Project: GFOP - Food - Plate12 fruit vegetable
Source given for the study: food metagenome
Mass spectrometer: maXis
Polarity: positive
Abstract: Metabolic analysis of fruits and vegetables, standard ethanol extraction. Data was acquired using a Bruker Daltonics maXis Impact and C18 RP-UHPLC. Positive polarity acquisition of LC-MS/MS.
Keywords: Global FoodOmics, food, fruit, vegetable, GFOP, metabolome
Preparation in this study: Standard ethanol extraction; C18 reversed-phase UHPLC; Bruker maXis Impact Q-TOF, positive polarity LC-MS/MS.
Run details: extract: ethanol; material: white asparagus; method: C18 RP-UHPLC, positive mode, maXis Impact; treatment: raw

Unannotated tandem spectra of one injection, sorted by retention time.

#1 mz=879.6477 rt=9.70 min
| m/z | rel. int. |
|---|---|
| 879.6488 | 100 |
| 599.4446 | 3 |
| 600.4456 | 2 |
| 184.0745 | 1 |

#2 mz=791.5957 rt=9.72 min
| m/z | rel. int. |
|---|---|
| 184.0754 | 100 |
| 791.5961 | 93 |
| 788.6252 | 11 |
| 185.0793 | 9 |
| 789.6285 | 8 |

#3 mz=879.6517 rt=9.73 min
| m/z | rel. int. |
|---|---|
| 879.6489 | 100 |

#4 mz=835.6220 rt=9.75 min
| m/z | rel. int. |
|---|---|
| 835.6232 | 100 |
| 575.5145 | 4 |
| 576.5207 | 2 |
| 360.3274 | 1 |

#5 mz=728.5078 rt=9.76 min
| m/z | rel. int. |
|---|---|
| 728.5093 | 100 |
| 603.5461 | 22 |
| 601.5200 | 11 |
| 604.5349 | 10 |
| 337.1069 | 8 |
| 641.4435 | 5 |
| 148.9979 | 5 |
| 183.0431 | 4 |
| 265.2534 | 4 |
| 186.1266 | 4 |
| 602.5374 | 4 |
| 577.5223 | 4 |
| 629.4944 | 4 |
| 447.2969 | 4 |

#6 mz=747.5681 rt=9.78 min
| m/z | rel. int. |
|---|---|
| 747.5695 | 100 |
| 603.5490 | 4 |
| 148.9991 | 3 |
| 625.5330 | 2 |
| 413.2714 | 2 |
| 604.5507 | 2 |
| 605.5622 | 2 |
| 577.5304 | 2 |
| 451.3843 | 2 |
| 133.0903 | 2 |
| 601.5282 | 1 |
| 744.8634 | 1 |
| 623.5067 | 1 |

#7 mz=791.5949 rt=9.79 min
| m/z | rel. int. |
|---|---|
| 791.5956 | 100 |
| 184.0756 | 95 |
| 788.6269 | 9 |
| 185.0789 | 6 |
| 789.6270 | 4 |

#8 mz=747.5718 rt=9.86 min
| m/z | rel. int. |
|---|---|
| 747.5676 | 100 |
| 603.5409 | 5 |
| 148.9942 | 4 |
| 604.5463 | 4 |
| 577.5263 | 3 |
| 605.5569 | 3 |
| 184.0759 | 2 |
| 623.5168 | 2 |
| 625.5399 | 2 |
| 602.5276 | 2 |

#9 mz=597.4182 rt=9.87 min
| m/z | rel. int. |
|---|---|
| 597.4146 | 100 |
| 133.0893 | 4 |

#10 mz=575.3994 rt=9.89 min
| m/z | rel. int. |
|---|---|
| 575.4045 | 100 |
| 572.4705 | 6 |
| 177.1167 | 4 |

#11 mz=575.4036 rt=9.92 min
| m/z | rel. int. |
|---|---|
| 575.4011 | 100 |
| 572.4633 | 6 |
| 573.4827 | 5 |

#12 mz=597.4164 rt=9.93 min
| m/z | rel. int. |
|---|---|
| 597.4149 | 100 |
| 597.5004 | 6 |

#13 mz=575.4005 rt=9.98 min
| m/z | rel. int. |
|---|---|
| 575.4016 | 100 |
| 572.4653 | 4 |
| 573.4921 | 4 |
| 133.0857 | 3 |

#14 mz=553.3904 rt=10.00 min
| m/z | rel. int. |
|---|---|
| 553.3878 | 100 |
| 550.6356 | 36 |
| 551.6338 | 9 |
| 282.2885 | 4 |

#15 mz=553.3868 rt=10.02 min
| m/z | rel. int. |
|---|---|
| 553.3907 | 100 |
| 550.6332 | 33 |
| 551.6375 | 13 |
| 296.2638 | 6 |
| 299.3148 | 6 |
| 282.2788 | 6 |
| 203.0574 | 5 |
| 281.2975 | 5 |
| 551.3660 | 4 |
| 262.2557 | 4 |
| 295.2786 | 4 |

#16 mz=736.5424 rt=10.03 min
| m/z | rel. int. |
|---|---|
| 736.5418 | 100 |
| 184.0729 | 5 |
| 157.1215 | 3 |
| 262.2537 | 2 |
| 599.5054 | 2 |

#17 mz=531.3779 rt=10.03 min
| m/z | rel. int. |
|---|---|
| 531.3743 | 100 |
| 203.0594 | 7 |
| 375.2155 | 6 |
| 184.8895 | 6 |

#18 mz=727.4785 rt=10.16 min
| m/z | rel. int. |
|---|---|
| 727.4805 | 100 |
| 603.5394 | 32 |
| 599.5045 | 9 |
| 604.5439 | 9 |
| 725.5114 | 8 |
| 601.5204 | 7 |
| 704.4778 | 6 |
| 148.9993 | 6 |
| 602.5297 | 5 |
| 577.5242 | 4 |
| 724.4981 | 4 |
| 704.9983 | 4 |
| 578.5310 | 4 |
| 605.5478 | 3 |

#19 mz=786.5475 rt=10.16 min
| m/z | rel. int. |
|---|---|
| 184.0748 | 100 |
| 786.5472 | 86 |
| 185.0804 | 7 |
| 335.2626 | 5 |

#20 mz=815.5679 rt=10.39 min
| m/z | rel. int. |
|---|---|
| 815.5650 | 100 |
| 184.0760 | 11 |
| 599.4992 | 5 |
| 679.4778 | 3 |
| 563.3781 | 3 |
| 621.4186 | 2 |
| 117.0908 | 2 |
| 600.5131 | 2 |
| 505.3422 | 2 |
| 631.5615 | 2 |

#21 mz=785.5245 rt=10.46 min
| m/z | rel. int. |
|---|---|
| 785.5215 | 100 |
| 184.0746 | 77 |
| 763.0176 | 6 |
| 185.0794 | 6 |
| 533.3302 | 5 |
| 547.4779 | 3 |
| 762.5116 | 3 |

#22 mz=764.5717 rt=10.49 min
| m/z | rel. int. |
|---|---|
| 764.5726 | 100 |
| 184.0765 | 1 |

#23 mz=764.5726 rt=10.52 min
| m/z | rel. int. |
|---|---|
| 764.5723 | 100 |
| 482.3157 | 1 |

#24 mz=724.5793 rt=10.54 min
| m/z | rel. int. |
|---|---|
| 262.2559 | 100 |
| 263.2577 | 18 |
| 544.5118 | 17 |
| 599.5101 | 16 |
| 280.2647 | 15 |
| 250.2570 | 12 |
| 546.5251 | 12 |
| 148.9987 | 11 |
| 724.5750 | 10 |
| 585.4874 | 9 |
| 562.5230 | 8 |
| 245.2284 | 8 |
| 601.5255 | 8 |
| 532.5174 | 7 |

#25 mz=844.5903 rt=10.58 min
| m/z | rel. int. |
|---|---|
| 844.5892 | 100 |
| 184.0766 | 8 |
| 621.4202 | 4 |
| 563.3802 | 4 |
| 738.5130 | 4 |
| 737.5139 | 4 |
| 157.1236 | 3 |
| 389.2499 | 2 |
| 505.3353 | 2 |

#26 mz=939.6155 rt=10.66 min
| m/z | rel. int. |
|---|---|
| 939.6115 | 100 |
| 683.3668 | 6 |
| 337.2731 | 5 |
| 935.7123 | 3 |
| 313.2735 | 2 |

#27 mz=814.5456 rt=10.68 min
| m/z | rel. int. |
|---|---|
| 814.5402 | 100 |
| 184.0724 | 6 |
| 792.5530 | 4 |
| 686.6039 | 4 |
| 475.2919 | 4 |
| 791.5436 | 3 |
| 599.5065 | 3 |
| 417.2468 | 3 |
| 792.0621 | 3 |

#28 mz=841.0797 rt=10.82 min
| m/z | rel. int. |
|---|---|
| 599.5073 | 100 |
| 337.2772 | 77 |
| 600.5099 | 39 |
| 617.5199 | 33 |
| 837.5818 | 25 |
| 838.0828 | 23 |
| 533.3370 | 20 |
| 591.3740 | 20 |
| 417.2513 | 18 |
| 838.5784 | 17 |
| 475.2910 | 16 |
| 649.4219 | 16 |
| 823.5400 | 13 |
| 335.2580 | 13 |

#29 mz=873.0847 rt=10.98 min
| m/z | rel. int. |
|---|---|
| 873.0844 | 100 |
| 533.3307 | 6 |
| 575.5114 | 6 |
| 591.3749 | 5 |
| 475.2886 | 5 |
| 649.4222 | 4 |
| 707.4677 | 4 |
| 417.2474 | 4 |
| 87.0461 | 4 |
| 823.5513 | 3 |
| 870.6099 | 3 |
| 765.5026 | 3 |
| 870.1077 | 2 |
| 341.1964 | 2 |

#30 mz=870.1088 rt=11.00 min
| m/z | rel. int. |
|---|---|
| 649.4206 | 100 |
| 591.3775 | 65 |
| 475.2939 | 58 |
| 707.4620 | 53 |
| 533.3364 | 52 |
| 417.2578 | 50 |
| 87.0459 | 46 |
| 99.0824 | 44 |
| 850.0781 | 40 |
| 200.1230 | 39 |
| 765.5086 | 37 |
| 823.5483 | 30 |
| 650.4412 | 24 |
| 708.4625 | 24 |

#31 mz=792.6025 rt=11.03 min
| m/z | rel. int. |
|---|---|
| 792.6018 | 100 |
| 184.0746 | 2 |
| 482.3141 | 1 |
| 262.2509 | 1 |
| 233.1535 | 1 |
| 333.1889 | 1 |

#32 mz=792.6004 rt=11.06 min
| m/z | rel. int. |
|---|---|
| 792.6020 | 100 |
| 184.0750 | 1 |

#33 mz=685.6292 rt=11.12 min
| m/z | rel. int. |
|---|---|
| 386.3448 | 100 |
| 683.4835 | 71 |
| 683.9932 | 60 |
| 384.3305 | 51 |
| 401.3563 | 28 |
| 403.3723 | 24 |
| 387.3465 | 22 |
| 667.6196 | 20 |
| 385.3317 | 19 |
| 513.2590 | 16 |
| 668.6180 | 13 |
| 355.3026 | 9 |
| 569.3201 | 9 |
| 105.0728 | 7 |

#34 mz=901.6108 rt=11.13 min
| m/z | rel. int. |
|---|---|
| 901.6050 | 100 |
| 591.3753 | 5 |
| 649.4181 | 4 |
| 417.2545 | 4 |
| 87.0450 | 4 |
| 899.6243 | 3 |
| 475.3026 | 3 |
| 765.5114 | 3 |
| 200.1225 | 3 |
| 533.3154 | 3 |
| 823.5485 | 2 |
| 899.1331 | 2 |
| 707.4590 | 2 |
| 881.5817 | 2 |

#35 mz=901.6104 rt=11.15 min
| m/z | rel. int. |
|---|---|
| 901.6028 | 100 |
| 899.1273 | 6 |
| 533.3331 | 4 |
| 707.4591 | 4 |
| 475.2949 | 4 |
| 591.3765 | 4 |
| 765.5024 | 4 |
| 200.1229 | 4 |
| 87.0458 | 4 |
| 649.4211 | 4 |
| 157.1246 | 3 |
| 899.6304 | 3 |
| 823.5420 | 3 |
| 766.5120 | 2 |

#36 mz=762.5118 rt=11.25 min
| m/z | rel. int. |
|---|---|
| 164.0100 | 100 |
| 621.4906 | 71 |
| 762.5133 | 64 |
| 599.5074 | 58 |
| 719.4700 | 44 |
| 622.4952 | 31 |
| 120.9677 | 30 |
| 600.5136 | 26 |
| 720.4722 | 20 |
| 439.2251 | 13 |
| 95.0874 | 7 |
| 601.5070 | 7 |
| 457.2452 | 6 |
| 575.4902 | 6 |

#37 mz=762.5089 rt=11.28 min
| m/z | rel. int. |
|---|---|
| 164.0099 | 100 |
| 762.5123 | 98 |
| 621.4918 | 90 |
| 599.5051 | 48 |
| 719.4736 | 42 |
| 622.4935 | 28 |
| 720.4716 | 22 |
| 120.9680 | 19 |
| 600.5120 | 16 |
| 439.2204 | 9 |
| 575.5122 | 8 |
| 138.9747 | 8 |
| 263.2412 | 8 |
| 721.4717 | 6 |

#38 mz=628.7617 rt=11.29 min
| m/z | rel. int. |
|---|---|
| 628.7640 | 100 |
| 447.3001 | 6 |
| 621.4283 | 5 |

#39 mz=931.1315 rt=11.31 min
| m/z | rel. int. |
|---|---|
| 931.1260 | 100 |
| 762.5121 | 9 |
| 164.0096 | 6 |
| 928.6478 | 5 |
| 649.4153 | 5 |
| 591.3754 | 5 |
| 763.5149 | 4 |
| 765.5016 | 4 |
| 417.2544 | 4 |
| 533.3322 | 4 |
| 824.5575 | 4 |
| 475.2864 | 3 |
| 621.5001 | 3 |
| 87.0437 | 3 |

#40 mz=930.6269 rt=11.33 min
| m/z | rel. int. |
|---|---|
| 930.6254 | 100 |
| 762.5157 | 7 |
| 707.4647 | 6 |
| 928.1526 | 5 |
| 533.3358 | 5 |
| 475.2992 | 5 |
| 591.3764 | 5 |
| 765.4926 | 4 |
| 417.2510 | 4 |
| 164.0105 | 4 |
| 763.5137 | 4 |
| 928.6449 | 4 |
| 649.4279 | 4 |
| 157.1227 | 4 |

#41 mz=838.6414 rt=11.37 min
| m/z | rel. int. |
|---|---|
| 838.6465 | 100 |
| 599.5002 | 2 |

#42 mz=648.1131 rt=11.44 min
| m/z | rel. int. |
|---|---|
| 648.1102 | 100 |
| 337.1089 | 10 |
| 438.2910 | 5 |
| 447.3019 | 4 |

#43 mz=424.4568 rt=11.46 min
| m/z | rel. int. |
|---|---|
| 424.4546 | 100 |
| 172.1716 | 12 |
| 200.2018 | 5 |
| 365.1100 | 4 |
| 88.0773 | 3 |
| 203.0573 | 3 |

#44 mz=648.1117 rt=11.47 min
| m/z | rel. int. |
|---|---|
| 648.1124 | 100 |
| 337.1087 | 11 |
| 447.2980 | 5 |
| 438.7953 | 3 |
| 505.3456 | 3 |
| 525.3593 | 3 |
| 87.0444 | 3 |
| 467.3170 | 3 |

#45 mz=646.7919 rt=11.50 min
| m/z | rel. int. |
|---|---|
| 337.1053 | 100 |
| 409.2643 | 96 |
| 632.4193 | 65 |
| 525.3548 | 55 |
| 371.2466 | 49 |
| 438.2878 | 47 |

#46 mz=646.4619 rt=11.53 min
| m/z | rel. int. |
|---|---|
| 632.4217 | 100 |
| 447.2988 | 88 |
| 496.3319 | 62 |
| 621.4194 | 61 |
| 409.2744 | 59 |
| 186.1255 | 57 |
| 389.2553 | 55 |
| 380.2435 | 50 |
| 632.7596 | 48 |
| 452.2831 | 45 |
| 510.3375 | 44 |
| 203.0565 | 42 |
| 331.2061 | 41 |
| 505.3337 | 37 |

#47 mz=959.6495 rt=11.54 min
| m/z | rel. int. |
|---|---|
| 959.6467 | 100 |
| 200.1252 | 6 |
| 957.6632 | 6 |
| 649.4117 | 6 |
| 533.3355 | 5 |
| 157.1233 | 4 |
| 591.3768 | 4 |
| 957.1728 | 4 |
| 765.5125 | 3 |
| 707.4562 | 3 |
| 650.4268 | 3 |
| 881.5867 | 3 |
| 87.0442 | 3 |
| 417.2458 | 3 |

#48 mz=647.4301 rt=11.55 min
| m/z | rel. int. |
|---|---|
| 647.4283 | 100 |
| 337.1093 | 20 |
| 505.3413 | 7 |
| 475.2960 | 6 |
| 632.7587 | 6 |
| 389.2547 | 6 |
| 632.4335 | 6 |
| 632.0916 | 6 |
| 591.3728 | 6 |
| 117.0927 | 5 |
| 447.2970 | 5 |
| 175.1364 | 5 |

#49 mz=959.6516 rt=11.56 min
| m/z | rel. int. |
|---|---|
| 959.6453 | 100 |
| 957.6788 | 5 |
| 765.4990 | 4 |
| 591.3774 | 4 |
| 649.4147 | 3 |
| 203.1289 | 3 |
| 533.3315 | 3 |
| 475.2882 | 3 |
| 417.2539 | 3 |
| 117.0915 | 3 |
| 881.5982 | 2 |
| 157.1237 | 2 |
| 824.5452 | 2 |
| 707.4487 | 2 |

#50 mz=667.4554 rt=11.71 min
| m/z | rel. int. |
|---|---|
| 667.4522 | 100 |
| 452.2877 | 5 |
| 652.1110 | 4 |
| 651.4415 | 4 |
| 651.7710 | 4 |
| 510.3390 | 3 |
| 563.3658 | 3 |
| 496.8399 | 3 |
| 287.1932 | 3 |
| 665.5454 | 3 |

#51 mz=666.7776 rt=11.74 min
| m/z | rel. int. |
|---|---|
| 666.7770 | 100 |
| 651.7747 | 8 |
| 651.4498 | 8 |
| 591.3756 | 6 |
| 652.1138 | 5 |
| 510.3389 | 5 |
| 423.2679 | 4 |
| 475.2883 | 4 |
| 394.2557 | 4 |
| 533.3408 | 4 |
| 505.3364 | 3 |
| 417.2545 | 3 |
| 663.5114 | 3 |
| 447.2933 | 3 |

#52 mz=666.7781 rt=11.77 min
| m/z | rel. int. |
|---|---|
| 666.7746 | 100 |
| 651.4432 | 9 |
| 651.7888 | 8 |
| 652.1238 | 5 |
| 533.3355 | 4 |
| 475.2940 | 4 |
| 200.1236 | 4 |
| 447.3044 | 4 |
| 452.2845 | 4 |
| 539.8585 | 3 |
| 652.4409 | 3 |
| 341.1954 | 3 |
| 99.0822 | 3 |
| 175.1337 | 3 |

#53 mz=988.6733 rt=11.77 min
| m/z | rel. int. |
|---|---|
| 988.6664 | 100 |
| 533.3400 | 10 |
| 820.6302 | 9 |
| 475.2849 | 7 |
| 986.1895 | 6 |
| 707.4600 | 6 |
| 649.4244 | 5 |

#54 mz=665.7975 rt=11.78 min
| m/z | rel. int. |
|---|---|
| 563.3799 | 100 |
| 447.2929 | 76 |
| 651.7704 | 71 |
| 438.7962 | 56 |
| 651.4349 | 53 |
| 652.1135 | 53 |
| 662.7555 | 49 |
| 663.4714 | 46 |
| 467.8199 | 44 |

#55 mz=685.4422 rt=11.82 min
| m/z | rel. int. |
|---|---|
| 685.4429 | 100 |
| 685.2631 | 1 |

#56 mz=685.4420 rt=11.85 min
| m/z | rel. int. |
|---|---|
| 685.4424 | 100 |

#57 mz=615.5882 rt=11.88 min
| m/z | rel. int. |
|---|---|
| 615.5839 | 100 |
| 615.4877 | 3 |
| 615.4418 | 2 |

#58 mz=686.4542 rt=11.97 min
| m/z | rel. int. |
|---|---|
| 686.4548 | 100 |
| 559.5157 | 7 |
| 671.4589 | 5 |
| 670.7843 | 4 |
| 481.3203 | 4 |
| 452.7882 | 4 |
| 671.1244 | 4 |
| 475.2802 | 3 |
| 481.8103 | 3 |
| 539.3721 | 3 |
| 394.2525 | 3 |
| 671.7833 | 3 |
| 560.5377 | 3 |
| 568.3764 | 2 |

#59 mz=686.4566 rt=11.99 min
| m/z | rel. int. |
|---|---|
| 686.4564 | 100 |
| 559.5178 | 5 |
| 394.2492 | 4 |
| 615.4974 | 4 |
| 670.7894 | 4 |
| 671.1284 | 4 |
| 671.4569 | 3 |
| 481.3139 | 3 |
| 683.4509 | 3 |
| 591.3756 | 3 |
| 417.2411 | 3 |
| 560.5243 | 2 |
| 475.2912 | 2 |
| 197.1192 | 2 |

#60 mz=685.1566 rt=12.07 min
| m/z | rel. int. |
|---|---|
| 615.4987 | 100 |
| 671.1227 | 37 |
| 467.3177 | 28 |
| 683.3808 | 25 |
| 438.2908 | 24 |
| 683.4387 | 21 |
| 505.3527 | 21 |
| 616.5061 | 21 |
| 681.4953 | 16 |
